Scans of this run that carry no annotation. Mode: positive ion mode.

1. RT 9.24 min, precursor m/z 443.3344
mz_array: [443.3336, 175.1372, 269.1434, 441.2393, 181.9394, 265.2514, 397.3120, 399.2336, 231.1381, 307.2886, 357.1937, 441.3255, 441.5175, 211.1770, 441.2873, 428.3599]
intensity_array: [999, 129, 96, 96, 90, 90, 90, 90, 83, 80, 80, 70, 70, 66, 66, 53]

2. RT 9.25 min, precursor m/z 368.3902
mz_array: [368.3875, 349.3212, 184.1729, 349.3641, 251.1393, 134.9608, 366.8499, 285.0036, 366.2486, 121.0982, 356.0510, 357.0907, 183.1865, 284.8075, 106.0812, 256.2596, 352.3189, 229.1611, 343.1519, 366.3758, 351.1617]
intensity_array: [999, 101, 90, 78, 69, 61, 57, 48, 48, 42, 42, 42, 38, 38, 36, 36, 36, 34, 32, 32, 31]

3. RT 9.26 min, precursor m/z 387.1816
mz_array: [385.2558, 339.3520, 221.0846, 341.1978, 385.2154, 275.7950, 118.0826, 223.0699, 124.0862, 252.9987, 338.3451, 284.1352, 385.3302, 385.1729]
intensity_array: [999, 760, 401, 401, 350, 256, 239, 239, 205, 196, 188, 162, 145, 137]

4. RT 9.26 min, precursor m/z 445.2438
mz_array: [445.2409, 443.3400, 399.2362, 386.7706, 203.0779, 416.8755, 443.6676, 209.0213, 114.9605, 400.2466, 355.1325, 407.9523, 169.0284, 229.0513, 429.0923, 307.2960, 359.0208, 420.4936, 84.0358, 165.0936, 191.0045, 162.0519]
intensity_array: [999, 684, 94, 85, 77, 72, 66, 59, 57, 53, 52, 52, 48, 48, 48, 46, 46, 44, 39, 39, 39, 37]

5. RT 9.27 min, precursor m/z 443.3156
mz_array: [188.9007, 400.2384, 178.1295, 354.2352, 197.1160, 111.0799, 185.1365, 441.3466, 206.2010, 137.1089, 295.2651, 399.3160, 81.0685, 194.1311, 336.3201, 441.2683, 107.0295, 270.3094, 440.4949, 441.1967, 139.0722, 140.0682]
intensity_array: [999, 902, 804, 804, 780, 731, 731, 731, 707, 682, 682, 658, 609, 609, 609, 609, 560, 536, 536, 536, 512, 512]

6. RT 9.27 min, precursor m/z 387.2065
mz_array: [385.2557, 225.1102, 116.0789, 147.1029, 322.2750, 385.3537, 209.0149, 164.9654, 261.1938, 257.0970, 341.2033]
intensity_array: [999, 109, 103, 100, 100, 100, 93, 87, 78, 62, 59]

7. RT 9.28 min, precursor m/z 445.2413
mz_array: [445.2417, 443.3323, 443.2890, 399.2295, 149.0259, 167.0828, 157.1261, 307.3082, 164.1511, 360.0306, 115.0748, 175.1301, 365.2127, 427.2129, 165.0898, 165.1616, 426.2546, 442.4210, 238.8925, 429.0779, 189.1633, 164.0807]
intensity_array: [999, 771, 179, 161, 90, 75, 63, 63, 61, 61, 59, 59, 57, 57, 55, 55, 51, 51, 49, 47, 45, 43]

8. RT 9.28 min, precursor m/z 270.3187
mz_array: [270.3170, 148.0889, 85.1015, 141.1257]
intensity_array: [999, 68, 65, 65]

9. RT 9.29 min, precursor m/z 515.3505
mz_array: [515.3519, 98.9839, 84.0436, 435.3594, 267.1822, 512.5035, 436.3611, 116.9986, 189.1214, 223.0244, 285.2761, 300.1862, 117.0885, 469.3468, 495.8235, 347.1506, 426.8190, 512.3822, 381.2993, 469.3172, 513.3260, 190.9029]
intensity_array: [999, 518, 193, 136, 123, 116, 89, 70, 64, 59, 59, 59, 57, 54, 50, 43, 43, 41, 39, 39, 39, 36]

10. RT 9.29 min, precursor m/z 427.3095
mz_array: [165.0908, 178.8768, 179.1780, 90.9775, 125.1290, 184.1293, 119.0794, 259.2397, 337.1320, 251.1489, 385.1784, 256.1213, 336.3210]
intensity_array: [999, 841, 789, 631, 631, 631, 579, 579, 526, 500, 500, 473, 447]

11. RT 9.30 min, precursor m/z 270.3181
mz_array: [270.3160, 126.0994, 85.1029, 227.1283, 227.2613, 85.0639, 227.1483]
intensity_array: [999, 90, 63, 63, 58, 56, 53]

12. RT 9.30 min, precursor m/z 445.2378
mz_array: [445.2425, 443.3363, 443.2940, 399.2409, 429.0767, 225.0456, 342.1875, 149.1266, 443.1457, 164.9128, 181.0845, 242.2957, 400.2328, 442.3643, 426.3276, 427.3473, 400.1956]
intensity_array: [999, 667, 178, 101, 95, 60, 54, 52, 52, 41, 41, 41, 39, 39, 37, 37, 35]

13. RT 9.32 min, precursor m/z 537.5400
mz_array: [282.2787, 537.5391, 299.3098, 300.3095, 284.2965, 283.2911, 101.0680, 535.4379, 87.0444, 316.2390, 515.3400, 198.9068, 341.1749, 142.1647, 206.1468, 236.1239, 113.1351, 363.7817, 373.1182, 152.0294, 255.1568, 330.2651]
intensity_array: [999, 523, 320, 198, 176, 151, 139, 134, 119, 109, 102, 99, 87, 84, 84, 84, 79, 77, 74, 72, 69, 69]

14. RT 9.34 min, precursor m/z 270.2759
mz_array: [268.2639, 101.0721, 152.8942, 97.0866, 217.1948, 251.2219, 244.1554, 126.0312, 210.0470, 98.9865, 203.0399, 235.2455, 172.0827, 252.1944]
intensity_array: [999, 744, 725, 705, 686, 588, 568, 470, 470, 451, 451, 451, 372, 372]

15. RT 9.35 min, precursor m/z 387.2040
mz_array: [385.2528, 299.0537, 385.3058, 339.3492, 341.1758, 287.8658, 105.0686, 137.0564, 114.0941, 184.1742, 340.3420, 384.8148, 99.0495, 137.1327, 284.1475, 313.1986, 231.0417, 342.1999]
intensity_array: [999, 532, 393, 336, 303, 286, 262, 262, 205, 196, 196, 188, 172, 164, 164, 164, 156, 131]

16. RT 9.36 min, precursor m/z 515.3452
mz_array: [98.9833, 84.0432, 283.2638, 512.4202, 435.3622, 512.5135, 155.1032, 431.3490, 85.1030, 190.9000, 219.8352, 513.4065, 256.2584, 267.1796, 513.1565, 175.1371, 494.4918, 513.3022, 299.0532, 509.4466, 513.5469, 203.1148]
intensity_array: [999, 910, 580, 437, 401, 401, 330, 330, 294, 285, 285, 276, 268, 268, 268, 250, 250, 241, 223, 214, 214, 196]

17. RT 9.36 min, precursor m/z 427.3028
mz_array: [427.3070, 165.0918, 336.3319, 200.0651, 125.1315, 226.9530, 404.3326, 425.2383, 425.3646, 379.1740, 425.2806, 424.4973, 191.0640, 384.7305, 243.1274, 425.3244, 334.3205]
intensity_array: [999, 109, 62, 59, 57, 55, 55, 53, 51, 49, 47, 45, 43, 43, 37, 37, 35]

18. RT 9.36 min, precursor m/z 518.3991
mz_array: [515.3560, 84.0449, 190.9022, 98.9835, 435.3556, 516.3526, 267.1719, 85.0449, 470.3141, 347.1660, 516.3154, 299.0586, 99.0607, 290.8316, 148.1154, 175.0702, 308.8376, 117.0908, 188.9052, 344.9836, 477.0974, 427.2761]
intensity_array: [999, 630, 360, 349, 310, 275, 174, 151, 136, 121, 118, 109, 100, 98, 89, 89, 86, 83, 83, 80, 80, 77]

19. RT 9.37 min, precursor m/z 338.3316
mz_array: [97.0993, 114.0934, 83.0854, 299.7122, 157.1599, 323.2340, 111.1208, 240.2290, 82.0709, 303.3056, 95.0841, 298.3268, 321.3160, 213.2254, 191.1855, 223.2080, 271.2547, 287.2654, 262.8987, 322.3134]
intensity_array: [999, 982, 930, 671, 585, 500, 482, 482, 465, 465, 448, 448, 448, 431, 413, 396, 396, 379, 344, 310]

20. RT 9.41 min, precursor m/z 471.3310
mz_array: [471.3322, 301.2560, 425.3241, 147.0653, 269.0707, 444.7999, 289.7047, 428.2603, 457.2190, 245.0894, 348.1407, 251.0507, 428.2322, 185.1393, 217.2039, 234.1862, 468.2319, 469.0049, 409.3775, 468.5174]
intensity_array: [999, 90, 80, 71, 64, 64, 62, 62, 62, 59, 54, 50, 47, 45, 45, 45, 45, 45, 40, 38]

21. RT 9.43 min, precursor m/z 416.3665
mz_array: [416.3651, 151.0753, 191.1040, 152.0791, 123.0813, 177.0912, 124.0811, 173.0996, 119.0840, 150.0611, 80.9469, 135.0816, 371.2346, 165.0927, 118.0896, 121.0687, 163.1058, 182.1051, 373.3472, 370.8950, 164.1098, 207.1336]
intensity_array: [999, 436, 180, 119, 93, 93, 48, 48, 47, 47, 44, 39, 37, 32, 30, 30, 28, 28, 28, 27, 26, 26]

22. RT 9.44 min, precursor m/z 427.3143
mz_array: [151.1455, 234.1591, 90.9760, 158.9364, 164.0355, 165.0874, 200.7628, 425.3848, 337.1662, 424.8156, 425.2801, 334.3184, 167.0709, 424.4864]
intensity_array: [999, 974, 948, 794, 718, 692, 666, 589, 538, 538, 538, 512, 487, 436]

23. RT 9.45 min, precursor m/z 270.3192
mz_array: [270.3153, 212.0542, 233.1203, 233.2106, 235.2011, 206.1683, 85.0999, 149.1268]
intensity_array: [999, 74, 67, 63, 60, 51, 46, 39]

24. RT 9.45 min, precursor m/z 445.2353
mz_array: [443.3396, 443.3004, 399.2388, 359.0238, 341.1916, 93.0655, 159.1222, 107.9657, 251.1316, 97.1020, 353.2346, 213.1190, 81.0709, 165.0897, 206.1986, 82.9656, 431.1020, 205.1092, 216.1351, 403.2259, 443.1939]
intensity_array: [999, 626, 280, 156, 141, 99, 99, 93, 93, 87, 75, 72, 69, 69, 69, 63, 60, 57, 54, 54, 51]

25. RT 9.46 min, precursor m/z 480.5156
mz_array: [480.5170, 256.2730, 282.2044, 162.0882, 98.9829, 283.1784, 478.4311, 281.2541, 87.0441, 183.0249, 478.1911, 409.1693, 477.3539, 123.1186, 223.1114, 257.2687, 341.0519, 161.0408, 435.3594, 269.1846, 293.1346, 227.2060]
intensity_array: [999, 145, 115, 104, 92, 81, 78, 67, 65, 62, 60, 58, 58, 55, 55, 53, 53, 51, 51, 46, 44, 39]

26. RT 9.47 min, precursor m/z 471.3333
mz_array: [471.3309, 435.6981, 446.4720, 467.8475, 283.1782, 124.0851, 207.1393, 437.1825, 313.1959, 338.0850, 89.0590, 117.0560, 249.1114, 469.3560]
intensity_array: [999, 59, 58, 51, 50, 48, 43, 43, 35, 35, 26, 26, 26, 26]

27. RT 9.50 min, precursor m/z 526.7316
mz_array: [190.9038, 327.2097, 188.9091, 507.4950, 131.0707, 208.9218, 190.0748, 524.2648, 281.2791, 524.4217, 191.9069, 195.1015, 523.5467, 162.9018, 524.8032, 210.9009, 101.0612, 324.7975, 255.2482, 361.1259, 457.2751, 459.2855]
intensity_array: [999, 153, 128, 119, 97, 94, 91, 91, 85, 81, 78, 78, 78, 72, 69, 66, 63, 63, 60, 53, 50, 50]

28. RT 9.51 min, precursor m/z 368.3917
mz_array: [368.3919, 349.3371, 350.3452, 239.0889, 125.0814, 355.0674, 207.0971, 285.0132, 213.1160, 109.1016]
intensity_array: [999, 128, 102, 85, 80, 80, 75, 72, 64, 56]

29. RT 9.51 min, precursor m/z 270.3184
mz_array: [270.3151, 173.1353, 192.0302, 253.1281, 172.1286, 235.2020, 236.1930]
intensity_array: [999, 101, 98, 78, 72, 61, 49]

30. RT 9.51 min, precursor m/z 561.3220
mz_array: [561.3224, 559.3816, 282.2797, 124.0874, 310.3148, 559.5175, 327.3341, 559.5916, 515.3199, 411.2644, 309.3351, 124.1176, 281.2966, 310.2694, 190.9101, 84.0493, 363.1702, 125.0924, 150.1380, 99.0781, 264.2692, 117.0891]
intensity_array: [999, 972, 529, 421, 368, 178, 143, 109, 105, 76, 72, 71, 71, 65, 62, 60, 60, 58, 58, 54, 53, 51]

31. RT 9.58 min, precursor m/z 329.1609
mz_array: [179.1056, 118.0804, 149.1284, 259.1315, 95.0852, 98.9807, 162.9055, 327.1761, 129.0482, 283.1581, 188.1499, 124.0955, 90.9731, 261.9170, 241.1048, 263.9059]
intensity_array: [999, 799, 624, 624, 600, 600, 600, 600, 574, 574, 550, 525, 474, 449, 425, 425]

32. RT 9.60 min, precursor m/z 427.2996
mz_array: [427.3025, 190.9041, 159.1188, 222.9800, 179.1043, 109.0988, 175.1003, 121.1042, 279.9795, 145.1005, 337.2325, 251.0130, 424.4800, 165.0891, 167.0710, 258.8480, 292.2375, 245.2245, 425.2904, 425.4026]
intensity_array: [999, 167, 106, 96, 93, 90, 87, 80, 80, 77, 77, 74, 74, 71, 67, 67, 61, 55, 51, 51]

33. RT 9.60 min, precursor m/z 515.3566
mz_array: [515.3545, 513.3508, 84.0438, 512.4266, 256.2674, 131.0721, 181.9515, 513.3973, 435.3688, 182.9591, 285.1832, 353.8740, 512.5276, 172.8653, 190.9186, 266.0962, 132.0494, 231.0765, 173.1130, 176.9660, 281.2312, 283.2605]
intensity_array: [999, 99, 83, 61, 59, 56, 54, 54, 51, 49, 46, 46, 46, 45, 45, 45, 40, 40, 37, 37, 37, 37]

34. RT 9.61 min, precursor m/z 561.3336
mz_array: [559.3745, 561.3315, 310.3098, 124.0897, 559.5170, 282.2829, 515.3232, 528.8737, 311.3160, 178.1698, 457.2707, 123.1212, 283.1554, 545.3351, 84.0401, 327.3466, 423.2857, 87.0383, 515.2531, 289.1409, 368.7152, 411.2762]
intensity_array: [999, 704, 408, 302, 195, 179, 119, 103, 90, 69, 67, 60, 60, 59, 50, 50, 50, 46, 46, 43, 43, 43]

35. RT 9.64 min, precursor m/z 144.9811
mz_array: [121.9658, 131.9579, 144.9819, 103.9578]
intensity_array: [999, 173, 119, 42]

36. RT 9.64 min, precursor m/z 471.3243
mz_array: [471.3296, 469.3152, 469.2084, 84.0481, 468.4196, 137.1322, 348.2158, 97.1014, 401.0065, 143.1006, 433.3755, 98.9828, 267.1769, 429.2918, 469.3520, 270.3201, 171.1345, 343.3060, 388.3045, 230.2116, 252.0551, 251.0515]
intensity_array: [999, 97, 94, 76, 59, 57, 57, 56, 56, 52, 49, 45, 45, 45, 45, 43, 40, 40, 38, 36, 35, 33]

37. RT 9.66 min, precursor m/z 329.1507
mz_array: [158.9681, 273.1696, 212.9468, 262.8904, 81.0699, 228.8746, 206.0892, 208.1755, 327.2135, 197.1524, 282.2789, 271.1184]
intensity_array: [999, 726, 704, 613, 590, 590, 522, 522, 500, 409, 409, 363]

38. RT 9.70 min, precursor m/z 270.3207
mz_array: [254.2456, 153.1279, 123.0813, 83.0843, 163.0657, 224.1765, 257.1878, 242.2492]
intensity_array: [999, 542, 471, 457, 457, 300, 257, 228]

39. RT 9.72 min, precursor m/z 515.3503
mz_array: [515.3567, 98.9847, 84.0414, 213.1606, 273.2395, 437.1884, 284.2545, 211.1486, 513.3868, 133.0859, 256.2665, 513.3399, 180.0649, 190.9049, 408.7595, 511.5199, 473.2972, 89.0574, 479.2891, 487.3588, 489.8288, 513.4627]
intensity_array: [999, 83, 73, 64, 54, 54, 51, 49, 47, 46, 46, 46, 42, 42, 42, 42, 41, 39, 35, 34, 34, 34]

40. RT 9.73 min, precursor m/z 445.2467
mz_array: [443.3345, 399.2426, 443.2886, 277.1580, 443.2094, 223.0608, 227.0695, 372.1915, 399.3669, 277.9052, 341.0230, 311.2642, 398.7015, 107.9654]
intensity_array: [999, 268, 204, 143, 128, 121, 121, 113, 87, 83, 83, 75, 64, 60]

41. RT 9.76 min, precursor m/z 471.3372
mz_array: [468.5373, 291.0028, 183.1365, 468.2495, 469.3294, 469.2267, 361.3172, 412.2810, 115.0695, 219.9009, 469.4254, 281.1003, 258.0109, 309.8011, 156.9438, 468.4296, 363.1705, 469.1036, 115.9605, 199.0981, 241.1471, 304.9779]
intensity_array: [999, 899, 874, 874, 874, 824, 800, 749, 674, 624, 600, 550, 525, 525, 500, 500, 475, 449, 425, 425, 425, 400]

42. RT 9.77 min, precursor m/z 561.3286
mz_array: [561.3251, 559.3834, 559.5125, 310.3110, 515.3162, 282.2814, 87.0446, 558.3591, 327.3390, 558.3896, 232.1856, 479.0572, 225.0242, 509.4965, 536.8660, 279.2330, 544.4863, 98.9839, 532.3318, 502.2869, 275.1816, 308.3000]
intensity_array: [999, 802, 293, 129, 115, 104, 84, 81, 76, 70, 56, 54, 51, 48, 47, 45, 45, 43, 43, 38, 37, 37]

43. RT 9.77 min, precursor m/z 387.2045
mz_array: [385.2564, 341.1935, 338.2975, 385.3476, 341.1625, 284.8168, 216.9230, 238.0687, 138.1319, 304.2961, 180.8679, 224.9000, 168.0718, 223.0599, 342.7650, 283.1557, 312.0573]
intensity_array: [999, 535, 242, 242, 236, 216, 204, 204, 172, 172, 159, 159, 153, 153, 146, 134, 108]

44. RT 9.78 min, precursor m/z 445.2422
mz_array: [445.2433, 443.3389, 443.2990, 107.9649, 399.2515, 370.7752, 193.1727, 267.1528, 425.1774, 183.0657, 293.1643, 404.9688, 389.3110, 359.0018, 399.4641, 279.1487, 341.1960]
intensity_array: [999, 383, 209, 110, 67, 56, 45, 32, 32, 29, 29, 29, 27, 26, 26, 24, 24]

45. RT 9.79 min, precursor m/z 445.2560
mz_array: [443.3334, 399.2420, 442.7504, 189.1503, 279.1127, 401.2525, 302.0620, 307.9493, 424.3338, 268.8194, 232.1652, 291.1915, 314.2565, 442.2820, 342.1896, 400.2411, 182.0970, 387.2100]
intensity_array: [999, 308, 159, 124, 118, 111, 90, 86, 83, 79, 76, 73, 69, 66, 62, 62, 59, 59]

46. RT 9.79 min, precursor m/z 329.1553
mz_array: [329.1570, 283.1557, 111.1172, 327.3785, 277.0544, 327.1674, 327.2200, 327.1940]
intensity_array: [999, 118, 80, 80, 75, 70, 56, 51]

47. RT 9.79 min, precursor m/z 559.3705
mz_array: [124.0861, 261.1729, 515.3325, 557.3625, 556.3716, 290.0512, 243.0856, 518.9805, 392.2458, 221.0063, 373.1061, 291.1375, 322.2242, 203.1254, 285.3004, 101.0960, 125.0921, 168.0720, 273.2042, 433.2073, 557.0310, 446.2355]
intensity_array: [999, 733, 702, 624, 546, 500, 468, 468, 453, 437, 437, 406, 406, 390, 390, 375, 375, 375, 375, 375, 375, 359]

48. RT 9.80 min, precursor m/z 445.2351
mz_array: [445.2404, 443.3358, 443.2952, 107.9679, 399.2310, 443.4095, 429.0893, 177.1147, 219.0472, 205.1044, 269.1348, 264.0529, 137.0799, 203.1134, 155.1436, 165.0500, 231.0482, 359.0272, 184.8861, 372.2246, 90.9742, 400.2476]
intensity_array: [999, 425, 238, 89, 75, 75, 70, 51, 45, 44, 42, 41, 39, 39, 38, 36, 33, 33, 32, 32, 30, 30]

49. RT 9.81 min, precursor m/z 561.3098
mz_array: [559.3808, 559.5168, 515.3193, 457.2729, 282.2772, 310.3119, 469.3120, 559.1646, 479.3156, 558.4700, 516.3174, 284.2865, 521.0478, 124.0824, 559.4713, 175.1353, 427.2711, 470.3050, 513.4027, 158.9596, 99.0431, 192.9001]
intensity_array: [999, 422, 211, 148, 136, 113, 86, 70, 68, 63, 57, 55, 52, 46, 46, 45, 45, 41, 41, 39, 38, 38]

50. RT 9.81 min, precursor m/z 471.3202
mz_array: [469.3954, 80.9488, 469.2082, 469.3591, 469.3115, 409.0488, 468.3184, 251.0450, 273.1862, 289.1311, 332.9698, 187.0391, 242.2809, 435.1282, 369.2325, 433.9692, 233.2276, 468.3976, 335.1456, 429.2820]
intensity_array: [999, 895, 875, 853, 791, 604, 583, 520, 500, 500, 479, 437, 437, 437, 416, 416, 396, 396, 354, 354]

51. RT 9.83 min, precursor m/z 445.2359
mz_array: [445.2395, 443.3368, 443.3083, 399.2390, 443.2354, 318.9539, 127.1138, 107.9707, 442.2899, 305.1629, 233.1848, 371.2314, 90.0496, 228.0971, 311.1863, 426.4004, 402.9824, 416.1113, 443.3804]
intensity_array: [999, 372, 239, 141, 60, 43, 42, 39, 39, 38, 34, 34, 31, 31, 31, 31, 28, 28, 25]

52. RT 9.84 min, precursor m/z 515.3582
mz_array: [515.3514, 513.3461, 256.2641, 190.9019, 512.5193, 228.2378, 435.3792, 283.2683, 181.9478, 457.3403, 469.2893, 171.0414, 455.3380, 476.2253, 507.7648, 117.0896, 447.2628, 184.8885, 310.9420, 402.7941, 188.0535, 459.3488]
intensity_array: [999, 124, 91, 65, 50, 47, 46, 44, 41, 41, 38, 37, 32, 32, 32, 31, 31, 30, 30, 30, 28, 28]

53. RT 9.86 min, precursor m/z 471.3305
mz_array: [471.3284, 305.1708, 459.4287, 305.1067, 399.6685, 279.1927, 468.3713, 468.2504, 468.9824, 283.1764, 375.8392, 468.3324, 226.1113, 215.0851, 469.2441, 395.2900, 460.5478, 242.2910, 457.6793, 468.9354, 409.3761]
intensity_array: [999, 79, 71, 68, 68, 62, 62, 60, 60, 57, 55, 55, 49, 46, 44, 40, 40, 37, 37, 37, 35]

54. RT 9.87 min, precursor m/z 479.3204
mz_array: [479.3229, 98.9835, 319.8483, 435.3612, 432.3566, 295.2261, 477.3401, 397.2060, 80.9460, 353.2607, 243.9406, 87.0446, 392.2437, 451.0804, 246.2267, 80.9751, 364.1440, 438.4204, 476.2403, 311.1229, 403.2134, 433.9852]
intensity_array: [999, 605, 110, 96, 72, 70, 70, 66, 56, 56, 54, 52, 52, 52, 48, 46, 46, 46, 46, 44, 40, 40]

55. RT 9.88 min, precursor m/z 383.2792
mz_array: [383.2766, 338.3415, 322.1646, 237.2273, 267.0621, 338.2200, 142.1250, 358.9584, 271.1156, 320.3059, 381.2123, 279.1234, 107.9668, 171.1408, 266.9382, 321.1693]
intensity_array: [999, 102, 85, 79, 74, 69, 67, 67, 64, 64, 54, 51, 44, 44, 41, 41]

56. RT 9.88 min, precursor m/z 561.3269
mz_array: [559.3801, 561.3217, 559.5167, 124.0885, 515.3154, 516.3059, 327.3393, 480.3424, 282.2818, 184.8891, 536.3975, 559.1368, 394.2108, 308.6881, 471.3836, 525.1289, 520.9623, 559.0812, 191.9077, 241.1709, 310.3163, 403.2660]
intensity_array: [999, 759, 380, 128, 70, 67, 60, 48, 47, 43, 42, 41, 34, 32, 32, 32, 30, 30, 29, 29, 29, 29]

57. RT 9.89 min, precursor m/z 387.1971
mz_array: [387.2000, 385.2587, 341.1949, 351.2028, 385.1674, 384.7942, 285.0860, 304.9705, 162.0239, 184.8911, 218.1269, 287.0740, 339.3460, 283.1487, 344.9903, 180.1022, 194.9835, 371.2219, 247.0953, 340.2512, 385.1214]
intensity_array: [999, 296, 125, 57, 48, 46, 42, 39, 38, 35, 35, 35, 33, 31, 31, 29, 27, 26, 25, 23, 21]

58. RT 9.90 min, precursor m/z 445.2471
mz_array: [445.2415, 443.3351, 399.2325, 280.2824, 187.0334, 263.0402, 278.9550, 311.2893, 109.9730, 353.2239, 443.2607, 259.0951, 354.2841, 308.9586, 400.2376, 425.2654, 206.8665, 440.3529, 442.8568]
intensity_array: [999, 431, 107, 57, 39, 35, 31, 30, 29, 29, 29, 27, 27, 26, 26, 26, 24, 22, 22]

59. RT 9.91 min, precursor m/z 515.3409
mz_array: [187.9443, 512.5016, 435.3716, 471.3201, 501.2124, 385.2320, 311.2880, 387.8157, 455.3286, 354.2333, 190.9014, 199.0215, 426.9814, 513.3462, 266.2826, 485.2845, 363.2020, 513.1450, 489.7946, 188.0956, 381.7986, 400.1132]
intensity_array: [999, 999, 924, 874, 874, 849, 799, 749, 675, 649, 599, 599, 599, 599, 575, 575, 550, 550, 524, 500, 500, 500]

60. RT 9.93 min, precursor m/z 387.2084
mz_array: [341.1926, 385.2571, 285.2859, 181.0098, 385.2218, 83.0865, 101.9190, 385.3153, 288.2010, 285.1651, 384.9838, 313.1579, 340.8030]
intensity_array: [999, 955, 402, 358, 358, 348, 326, 326, 282, 250, 217, 206, 185]

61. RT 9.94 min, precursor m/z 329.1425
mz_array: [327.1724, 162.9091, 251.9750, 139.1500, 327.2210, 283.2861, 165.1179, 181.1026, 286.3175, 283.1738, 309.2073, 310.3217, 223.2126]
intensity_array: [999, 865, 615, 596, 596, 557, 538, 480, 442, 404, 384, 365, 327]

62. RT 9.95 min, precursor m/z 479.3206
mz_array: [479.3226, 98.9834, 124.9391, 436.3575, 116.9929, 263.7674, 476.2952, 87.0408, 456.7591, 228.2284, 283.1852, 239.7756, 349.3115, 283.2697, 357.2178, 435.3486, 295.1514, 361.2032, 231.1551, 269.1828, 275.1274, 308.8109]
intensity_array: [999, 488, 96, 94, 88, 71, 69, 67, 63, 56, 54, 50, 48, 44, 42, 40, 38, 38, 35, 35, 33, 33]

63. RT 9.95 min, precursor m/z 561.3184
mz_array: [561.3248, 559.3853, 559.5177, 310.3063, 282.2856, 515.3152, 299.3047, 558.6818, 516.3185, 559.1374, 493.2231, 559.4799, 487.4522, 132.9867, 180.0616, 219.1155, 337.1718, 399.2062, 117.0882, 556.8317, 225.9521, 538.3471]
intensity_array: [999, 711, 210, 80, 78, 55, 54, 44, 42, 42, 40, 38, 36, 35, 35, 34, 31, 31, 30, 29, 28, 27]

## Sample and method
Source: Homo sapiens
Instrument: maXis impact HD
Study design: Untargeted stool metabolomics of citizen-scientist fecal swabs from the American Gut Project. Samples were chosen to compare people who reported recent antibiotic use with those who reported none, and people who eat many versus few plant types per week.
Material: stool (fecal swab)
Method: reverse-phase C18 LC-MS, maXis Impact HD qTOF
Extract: 90% ethanol-water
Title: American Gut Phase 1 - Metabolomics
Repository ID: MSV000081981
